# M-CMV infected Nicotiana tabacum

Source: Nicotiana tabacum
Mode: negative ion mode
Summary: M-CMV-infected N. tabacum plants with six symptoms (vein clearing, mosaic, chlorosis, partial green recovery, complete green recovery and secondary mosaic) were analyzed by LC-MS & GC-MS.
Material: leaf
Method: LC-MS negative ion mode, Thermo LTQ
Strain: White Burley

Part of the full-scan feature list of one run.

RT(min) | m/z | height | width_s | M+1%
3.88 | 312.2 | 8.7e2 | 4 | -
3.88 | 385.2 | 7.3e2 | 3 | -
3.88 | 543.2 | 6.5e2 | 5 | -
3.88 | 377.2 | 6.3e2 | 13 | -
3.88 | 333.2 | 6.2e2 | 7 | -
3.88 | 334.4 | 6.2e2 | 7 | -
3.88 | 421.0 | 5.3e2 | 6 | -
3.88 | 460.5 | 5.0e2 | 8 | -
3.89 | 371.1 | 1.7e3 | 7 | -
3.89 | 315.3 | 1.2e3 | 4 | -
3.89 | 827.4 | 9.7e2 | 4 | 51
3.89 | 236.5 | 9.2e2 | 7 | -
3.89 | 314.4 | 7.4e2 | 8 | -
3.89 | 402.3 | 6.8e2 | 3 | -
3.89 | 849.4 | 6.2e2 | 3 | -
3.89 | 403.3 | 5.4e2 | 13 | -
3.89 | 871.2 | 5.0e2 | 7 | -
3.89 | 522.4 | 5.0e2 | 5 | -
3.90 | 449.3 | 1.7e3 | 3 | 31
3.90 | 272.8 | 1.2e3 | 7 | -
3.90 | 521.2 | 8.3e2 | 7 | -
3.90 | 356.2 | 7.6e2 | 3 | -
3.90 | 388.5 | 6.1e2 | 8 | -
3.90 | 512.4 | 5.5e2 | 6 | -
3.91 | 445.3 | 2.2e3 | 2 | -
3.91 | 437.2 | 6.9e2 | 5 | -
3.91 | 394.7 | 5.2e2 | 6 | -
3.92 | 733.1 | 1.5e3 | 2 | -
3.92 | 381.1 | 6.8e2 | 6 | -
3.92 | 378.5 | 6.5e2 | 7 | -
3.92 | 593.4 | 5.4e2 | 14 | -
3.92 | 595.5 | 5.1e2 | 7 | -
3.93 | 353.1 | 7.3e2 | 9 | -
3.93 | 659.2 | 6.6e2 | 8 | -
3.93 | 421.4 | 5.1e2 | 6 | -
3.93 | 584.6 | 4.9e2 | 5 | -
3.93 | 365.3 | 4.9e2 | 14 | -
3.93 | 906.4 | 1.4e3 | 2 | 44
3.93 | 467.2 | 1.1e3 | 7 | -
3.93 | 382.1 | 6.1e2 | 3 | -
3.94 | 485.2 | 2.6e3 | 2 | -
3.94 | 425.0 | 2.5e3 | 2 | 43
3.94 | 249.1 | 2.4e3 | 3 | -
3.94 | 395.2 | 2.4e3 | 3 | -
3.94 | 481.3 | 1.8e3 | 8 | -
3.94 | 201.1 | 1.4e3 | 7 | -
3.94 | 487.3 | 9.6e2 | 3 | -
3.94 | 419.3 | 7.7e2 | 9 | -
3.94 | 311.1 | 7.6e2 | 6 | -
3.94 | 287.1 | 7.4e2 | 5 | -
3.94 | 335.0 | 7.1e2 | 17 | -
3.94 | 474.9 | 6.6e2 | 3 | -
3.94 | 483.3 | 5.8e2 | 4 | -
3.94 | 351.1 | 5.7e2 | 5 | -
3.94 | 513.4 | 5.7e2 | 6 | -
3.94 | 619.0 | 5.1e2 | 9 | -
3.94 | 296.3 | 5.0e2 | 10 | -
3.94 | 499.3 | 4.9e2 | 9 | -
3.94 | 418.4 | 4.8e2 | 12 | -
3.95 | 803.3 | 2.9e3 | 2 | 43
3.95 | 300.3 | 1.6e3 | 3 | -
3.95 | 364.4 | 6.8e2 | 15 | -
3.95 | 631.4 | 6.2e2 | 4 | -
3.95 | 317.8 | 5.8e2 | 8 | -
3.96 | 441.1 | 7.8e2 | 4 | -
3.96 | 598.7 | 5.9e2 | 6 | -
3.96 | 612.4 | 5.4e2 | 5 | -
3.96 | 685.3 | 5.2e2 | 4 | -
3.96 | 802.5 | 5.0e2 | 4 | -
3.96 | 504.7 | 4.9e2 | 5 | -
3.97 | 90.2 | 2.0e3 | 30 | -
3.97 | 837.4 | 1.7e3 | 4 | -
3.97 | 350.5 | 6.2e2 | 6 | -
3.97 | 496.5 | 5.5e2 | 7 | -
3.98 | 885.6 | 1.9e3 | 3 | -
3.98 | 517.3 | 1.6e3 | 3 | -
3.98 | 935.5 | 1.4e3 | 4 | -
3.98 | 389.3 | 1.3e3 | 8 | -
3.98 | 178.4 | 1.3e3 | 3 | -
3.98 | 515.2 | 8.5e2 | 9 | -
3.98 | 549.4 | 6.6e2 | 8 | -
3.98 | 575.3 | 5.8e2 | 6 | -
3.98 | 484.4 | 5.6e2 | 11 | -
3.98 | 721.3 | 5.1e2 | 4 | -
3.98 | 841.4 | 1.4e3 | 4 | 67
3.98 | 533.4 | 1.2e3 | 4 | 48
3.98 | 289.2 | 1.1e3 | 4 | -
3.98 | 409.2 | 1.0e3 | 3 | 36
3.98 | 785.3 | 8.6e2 | 3 | -
3.98 | 863.3 | 8.3e2 | 2 | 45
3.98 | 315.0 | 7.7e2 | 13 | -
3.98 | 469.5 | 6.1e2 | 11 | -
3.98 | 697.3 | 4.9e2 | 6 | -
3.99 | 369.1 | 4.0e3 | 2 | 22
3.99 | 849.4 | 1.6e3 | 2 | 45
3.99 | 805.5 | 1.6e3 | 2 | -
3.99 | 489.4 | 1.2e3 | 3 | -
3.99 | 432.1 | 8.3e2 | 3 | -
3.99 | 740.4 | 5.7e2 | 3 | -
4.00 | 889.2 | 4.0e3 | 4 | 39
4.00 | 634.5 | 3.4e3 | 5 | 42
4.00 | 316.9 | 8.8e2 | 4 | -
4.00 | 272.3 | 8.1e2 | 3 | -
4.00 | 339.2 | 7.7e2 | 8 | -
4.00 | 888.7 | 5.8e2 | 7 | -
4.00 | 236.3 | 5.7e2 | 10 | -
4.00 | 524.3 | 5.6e2 | 7 | 48
4.00 | 488.4 | 5.4e2 | 14 | -
4.00 | 541.3 | 4.9e2 | 4 | -
4.00 | 968.0 | 4.9e2 | 5 | -
4.01 | 655.3 | 1.3e3 | 2 | -
4.01 | 422.4 | 1.1e3 | 3 | -
4.01 | 656.4 | 9.0e2 | 3 | -
4.01 | 551.2 | 5.4e2 | 7 | -
4.01 | 484.7 | 5.3e2 | 4 | -
4.02 | 144.2 | 1.9e3 | 26 | -
4.02 | 291.3 | 9.4e2 | 2 | -
4.02 | 576.5 | 6.8e2 | 10 | -
4.03 | 391.2 | 1.6e3 | 3 | 27
4.03 | 451.2 | 1.3e3 | 3 | -
4.03 | 393.2 | 1.3e3 | 3 | -
4.03 | 407.3 | 1.1e3 | 2 | 32
4.03 | 491.4 | 9.3e2 | 7 | -
4.03 | 585.2 | 7.8e2 | 4 | -
4.03 | 416.6 | 6.0e2 | 11 | -
4.03 | 415.4 | 5.3e2 | 11 | -
4.03 | 455.1 | 5.2e2 | 8 | -
4.03 | 607.5 | 5.1e2 | 7 | -
4.03 | 648.4 | 5.1e2 | 5 | -
4.04 | 577.6 | 2.5e3 | 4 | -
4.04 | 967.3 | 1.0e3 | 6 | -
4.04 | 673.5 | 9.4e2 | 4 | -
4.04 | 623.3 | 6.9e2 | 13 | -
4.04 | 668.5 | 5.1e2 | 5 | -
4.04 | 743.3 | 5.0e2 | 4 | -
4.04 | 434.1 | 9.8e2 | 2 | -
4.04 | 394.4 | 8.5e2 | 5 | -
4.04 | 417.3 | 8.2e2 | 5 | -
4.04 | 833.3 | 7.4e2 | 3 | 70
4.04 | 263.1 | 7.3e2 | 4 | -
4.04 | 608.2 | 7.0e2 | 6 | -
4.04 | 367.1 | 5.4e2 | 8 | -
4.05 | 348.5 | 1.2e3 | 2 | -
4.05 | 457.4 | 1.0e3 | 4 | -
4.05 | 852.4 | 7.3e2 | 2 | -
4.05 | 653.3 | 5.6e2 | 3 | 65
4.05 | 723.2 | 5.4e2 | 13 | -
4.05 | 619.4 | 5.0e2 | 11 | -
4.06 | 811.7 | 3.9e3 | 3 | -
4.06 | 517.3 | 1.7e3 | 3 | 48
4.06 | 264.4 | 1.7e3 | 4 | -
4.06 | 349.0 | 1.6e3 | 4 | 30
4.06 | 837.3 | 9.7e2 | 4 | 62
4.06 | 599.3 | 8.1e2 | 3 | 62
4.06 | 539.4 | 5.4e2 | 10 | -
4.06 | 305.2 | 5.1e2 | 4 | -
4.07 | 272.9 | 1.4e3 | 5 | -
4.07 | 326.2 | 1.3e3 | 3 | -
4.07 | 96.2 | 1.1e3 | 17 | -
4.07 | 340.3 | 7.0e2 | 5 | -
4.07 | 651.4 | 5.5e2 | 4 | -
4.07 | 665.5 | 5.2e2 | 4 | -
4.07 | 687.3 | 5.2e2 | 11 | -
4.08 | 357.1 | 1.3e3 | 3 | 34
4.08 | 303.3 | 7.5e2 | 4 | -
4.08 | 769.5 | 7.4e2 | 4 | -
4.08 | 492.5 | 6.7e2 | 9 | -
4.08 | 282.2 | 5.7e2 | 21 | -
4.08 | 314.2 | 5.2e2 | 11 | -
4.09 | 470.4 | 3.7e3 | 4 | 37
4.09 | 325.3 | 1.2e3 | 7 | -
4.09 | 272.3 | 1.2e3 | 2 | -
4.09 | 399.2 | 6.8e2 | 4 | -
4.09 | 386.5 | 6.5e2 | 16 | -
4.09 | 450.3 | 6.4e2 | 10 | -
4.09 | 365.1 | 5.6e2 | 4 | -
4.09 | 567.1 | 5.2e2 | 5 | -
4.09 | 594.8 | 5.2e2 | 5 | -
4.09 | 590.4 | 5.0e2 | 5 | -
4.09 | 715.1 | 1.0e3 | 2 | -
4.09 | 759.3 | 1.0e3 | 3 | -
4.09 | 178.1 | 9.3e2 | 6 | -
4.09 | 555.4 | 6.8e2 | 6 | -
4.09 | 461.4 | 6.2e2 | 5 | -
4.09 | 270.3 | 5.0e2 | 6 | -
4.09 | 621.2 | 4.9e2 | 7 | -
4.10 | 846.4 | 1.5e3 | 3 | -
4.10 | 613.4 | 5.2e2 | 23 | -
4.11 | 370.5 | 7.6e2 | 3 | -
4.11 | 564.9 | 6.2e2 | 2 | -
4.11 | 516.5 | 6.1e2 | 9 | -
4.11 | 425.2 | 5.9e2 | 14 | -
4.11 | 656.6 | 5.2e2 | 5 | -
4.12 | 521.1 | 2.3e3 | 2 | 27
4.12 | 867.1 | 1.7e3 | 2 | -
4.12 | 587.1 | 1.3e3 | 3 | -
4.12 | 369.3 | 9.2e2 | 4 | -
4.12 | 397.3 | 6.2e2 | 3 | -
4.12 | 626.5 | 6.0e2 | 5 | -
4.12 | 378.5 | 5.7e2 | 5 | -
4.13 | 926.0 | 1.3e3 | 2 | -
4.13 | 367.5 | 7.4e2 | 2 | -
4.13 | 543.3 | 6.9e2 | 2 | 51
4.13 | 309.1 | 5.6e2 | 12 | -
4.13 | 685.3 | 5.5e2 | 4 | -
4.13 | 88.1 | 1.6e3 | 20 | -
4.13 | 447.2 | 1.5e3 | 4 | -
4.13 | 389.1 | 8.0e2 | 10 | -
4.13 | 561.2 | 6.4e2 | 7 | -
4.13 | 507.1 | 5.8e2 | 10 | -
4.13 | 286.6 | 5.2e2 | 2 | -
4.14 | 317.2 | 3.3e3 | 3 | -
4.14 | 250.2 | 1.4e3 | 4 | -
4.14 | 615.3 | 1.2e3 | 3 | 40
4.14 | 453.4 | 1.2e3 | 2 | -
4.14 | 347.1 | 9.4e2 | 3 | -
4.14 | 258.9 | 8.1e2 | 11 | -
4.14 | 536.3 | 7.7e2 | 11 | -
4.14 | 694.4 | 6.7e2 | 4 | -
4.14 | 696.7 | 6.5e2 | 6 | -
4.14 | 545.4 | 6.2e2 | 5 | -
4.14 | 609.3 | 5.7e2 | 15 | -
4.14 | 691.7 | 5.3e2 | 4 | -
4.14 | 712.3 | 5.3e2 | 4 | -
4.14 | 549.1 | 5.2e2 | 4 | -
4.14 | 357.3 | 5.2e2 | 4 | -
4.14 | 510.4 | 5.0e2 | 8 | -
4.14 | 838.4 | 4.9e2 | 6 | -
4.15 | 827.3 | 2.1e3 | 2 | -
4.15 | 449.3 | 1.1e3 | 18 | -
4.15 | 994.3 | 1.1e3 | 2 | -
4.15 | 872.5 | 9.1e2 | 2 | -
4.15 | 871.1 | 8.0e2 | 5 | -
4.15 | 511.3 | 6.7e2 | 6 | -
4.15 | 570.1 | 6.6e2 | 5 | -
4.15 | 405.0 | 5.9e2 | 3 | -
4.15 | 627.4 | 5.4e2 | 3 | -
4.15 | 693.4 | 5.1e2 | 8 | -
4.15 | 914.4 | 5.1e2 | 9 | -
4.16 | 316.1 | 9.6e2 | 4 | -
4.16 | 654.5 | 8.9e2 | 4 | -
4.16 | 467.7 | 7.2e2 | 2 | -
4.16 | 202.1 | 6.9e2 | 11 | -
4.16 | 946.1 | 6.9e2 | 5 | -
4.16 | 776.5 | 6.8e2 | 4 | -
4.16 | 834.9 | 6.6e2 | 3 | -
4.16 | 639.3 | 5.7e2 | 7 | -
4.16 | 733.3 | 5.7e2 | 10 | 65
4.16 | 842.7 | 5.6e2 | 3 | -
4.16 | 699.3 | 5.5e2 | 6 | -
4.16 | 698.2 | 5.2e2 | 4 | -
4.16 | 218.1 | 5.2e2 | 6 | -
4.16 | 439.2 | 5.1e2 | 12 | -
4.17 | 349.2 | 4.3e3 | 2 | 23
4.17 | 154.4 | 4.1e3 | 3 | -
4.17 | 655.0 | 3.4e3 | 2 | 56
4.17 | 804.6 | 2.8e3 | 6 | -
4.17 | 363.1 | 2.4e3 | 3 | -
4.17 | 677.0 | 1.9e3 | 2 | -
4.17 | 295.4 | 1.7e3 | 3 | -
4.17 | 365.1 | 1.2e3 | 4 | -
4.17 | 459.4 | 1.0e3 | 4 | -
4.17 | 390.0 | 1.0e3 | 5 | -
4.17 | 514.2 | 8.5e2 | 3 | -
4.17 | 448.6 | 7.6e2 | 4 | -
4.17 | 471.3 | 7.1e2 | 8 | -
4.17 | 270.5 | 6.4e2 | 3 | -
4.17 | 370.3 | 5.9e2 | 4 | -
4.17 | 945.0 | 5.5e2 | 3 | -
4.17 | 338.4 | 5.2e2 | 10 | -
4.17 | 527.2 | 5.1e2 | 11 | -
4.17 | 903.3 | 5.0e2 | 6 | -
4.17 | 469.4 | 7.2e2 | 5 | -
4.17 | 821.7 | 6.4e2 | 2 | -
4.17 | 294.5 | 6.0e2 | 6 | -
4.17 | 641.4 | 5.6e2 | 8 | -
4.17 | 494.4 | 5.5e2 | 18 | -
4.18 | 543.0 | 1.2e3 | 2 | -
4.18 | 541.2 | 9.8e2 | 7 | -
4.18 | 493.3 | 8.6e2 | 7 | -
4.18 | 455.1 | 8.3e2 | 6 | -
4.18 | 312.6 | 8.2e2 | 3 | -
4.18 | 489.2 | 7.8e2 | 6 | -
4.18 | 532.7 | 7.5e2 | 4 | -
4.18 | 495.2 | 7.3e2 | 3 | -
4.18 | 529.2 | 7.2e2 | 2 | -
4.18 | 445.2 | 7.1e2 | 4 | -
4.18 | 702.5 | 6.7e2 | 3 | -
4.18 | 475.3 | 6.6e2 | 3 | -
4.18 | 683.2 | 6.6e2 | 3 | -
4.18 | 826.5 | 6.2e2 | 2 | -
4.18 | 387.2 | 5.8e2 | 1 | -
4.18 | 644.8 | 5.5e2 | 4 | -
4.18 | 485.3 | 4.9e2 | 10 | -
4.18 | 943.4 | 4.8e2 | 4 | -
4.19 | 405.3 | 2.3e3 | 2 | -
4.19 | 763.6 | 6.4e2 | 6 | -
4.19 | 515.6 | 5.7e2 | 5 | -
4.19 | 750.8 | 5.1e2 | 6 | -
4.19 | 525.2 | 5.0e2 | 5 | -
4.20 | 803.4 | 4.2e3 | 5 | -
4.20 | 801.3 | 1.9e3 | 3 | 50
4.20 | 275.3 | 1.2e3 | 2 | -
4.20 | 410.3 | 9.9e2 | 2 | -
4.20 | 421.3 | 9.2e2 | 10 | 38
4.20 | 404.5 | 7.7e2 | 7 | -
4.20 | 577.6 | 7.6e2 | 4 | -
4.20 | 864.2 | 7.3e2 | 2 | -
4.20 | 463.3 | 6.4e2 | 4 | -
4.20 | 617.2 | 6.1e2 | 6 | -
4.20 | 554.8 | 5.6e2 | 8 | -
4.21 | 381.1 | 7.2e2 | 6 | -
4.21 | 427.2 | 6.9e2 | 11 | -
4.21 | 468.4 | 6.9e2 | 5 | -
4.21 | 203.1 | 2.9e3 | 2 | -
4.21 | 98.1 | 1.1e3 | 28 | -
4.21 | 523.4 | 5.1e2 | 19 | -
4.22 | 671.3 | 5.7e2 | 7 | -
4.22 | 407.2 | 5.6e2 | 5 | -
4.22 | 258.4 | 5.2e2 | 5 | -
4.22 | 652.3 | 4.9e2 | 5 | -
4.23 | 467.4 | 2.3e3 | 3 | -
4.23 | 376.3 | 9.4e2 | 3 | -
4.23 | 287.0 | 6.6e2 | 15 | -
4.23 | 597.4 | 5.8e2 | 9 | -
4.23 | 553.3 | 5.3e2 | 7 | -
4.24 | 333.2 | 2.0e3 | 3 | -
4.24 | 370.7 | 1.3e3 | 4 | -
4.24 | 819.4 | 1.1e3 | 3 | -
4.24 | 820.4 | 1.0e3 | 4 | -
4.24 | 334.3 | 9.0e2 | 5 | -
4.24 | 461.2 | 7.4e2 | 2 | -
4.24 | 372.8 | 6.8e2 | 10 | -
4.24 | 490.4 | 6.6e2 | 2 | -
4.24 | 515.1 | 5.9e2 | 4 | -
4.24 | 417.0 | 5.7e2 | 9 | -
4.24 | 84.1 | 5.1e2 | 9 | -
4.24 | 379.1 | 5.0e2 | 10 | -
4.25 | 403.3 | 2.0e3 | 2 | -
4.25 | 433.3 | 1.5e3 | 4 | -
4.25 | 236.2 | 6.8e2 | 3 | -
4.25 | 378.3 | 6.2e2 | 7 | -
4.26 | 435.2 | 1.4e3 | 3 | -
4.26 | 356.5 | 1.1e3 | 11 | -
4.26 | 96.3 | 7.7e2 | 11 | -
4.26 | 386.8 | 5.9e2 | 5 | -
4.26 | 352.3 | 5.9e2 | 6 | -
4.26 | 348.3 | 5.1e2 | 7 | -
4.26 | 437.2 | 5.1e2 | 3 | -
4.26 | 661.1 | 5.0e2 | 5 | -
4.26 | 834.5 | 1.9e3 | 4 | -
4.26 | 833.3 | 1.8e3 | 6 | -
4.26 | 317.5 | 7.1e2 | 6 | -
4.26 | 683.7 | 5.5e2 | 9 | 69
4.26 | 377.2 | 5.2e2 | 10 | -
4.27 | 419.1 | 6.6e2 | 11 | -
4.28 | 329.3 | 2.4e3 | 3 | -
4.28 | 618.5 | 2.3e3 | 3 | 41
4.28 | 228.4 | 2.0e3 | 4 | -
4.28 | 453.4 | 6.4e2 | 3 | -
4.28 | 417.4 | 6.1e2 | 3 | -
4.28 | 579.4 | 5.1e2 | 13 | -
4.28 | 583.4 | 5.1e2 | 10 | -
4.28 | 499.2 | 5.0e2 | 8 | -
4.29 | 267.0 | 8.2e2 | 35 | -
4.29 | 342.8 | 6.9e2 | 7 | -
4.29 | 436.6 | 5.0e2 | 6 | -
4.30 | 541.4 | 1.7e3 | 2 | 50
4.30 | 770.5 | 1.0e3 | 2 | 57
4.30 | 501.1 | 8.7e2 | 3 | -
4.30 | 247.0 | 5.9e2 | 14 | -
4.31 | 967.4 | 1.6e3 | 3 | 28
4.31 | 807.4 | 1.2e3 | 5 | 59
4.31 | 343.5 | 7.1e2 | 3 | -
4.31 | 264.2 | 6.0e2 | 3 | -
4.31 | 484.3 | 5.7e2 | 4 | -
4.31 | 639.3 | 5.6e2 | 12 | -
4.31 | 349.2 | 2.1e3 | 3 | -
4.31 | 559.4 | 8.5e2 | 4 | -
4.31 | 452.5 | 7.7e2 | 6 | -
4.31 | 540.8 | 7.1e2 | 8 | -
4.31 | 212.1 | 6.4e2 | 21 | -
4.31 | 385.2 | 5.7e2 | 6 | -
4.31 | 440.8 | 4.9e2 | 8 | -
4.31 | 576.7 | 4.8e2 | 9 | -
4.32 | 144.2 | 1.9e3 | 19 | -
4.32 | 599.5 | 6.0e2 | 12 | -
4.32 | 339.3 | 5.3e2 | 9 | -
4.32 | 298.3 | 5.3e2 | 26 | -
4.33 | 313.0 | 7.6e2 | 9 | -
4.33 | 629.4 | 5.5e2 | 5 | -
4.34 | 383.0 | 3.1e3 | 2 | 27
4.34 | 286.5 | 7.3e2 | 12 | -
4.34 | 681.5 | 6.9e2 | 5 | -
4.34 | 484.8 | 5.3e2 | 4 | -
4.35 | 585.1 | 7.2e2 | 12 | -
4.35 | 418.7 | 6.3e2 | 4 | -
4.35 | 387.0 | 5.7e2 | 15 | -
4.35 | 660.4 | 5.4e2 | 7 | -
4.35 | 393.2 | 5.3e2 | 17 | -
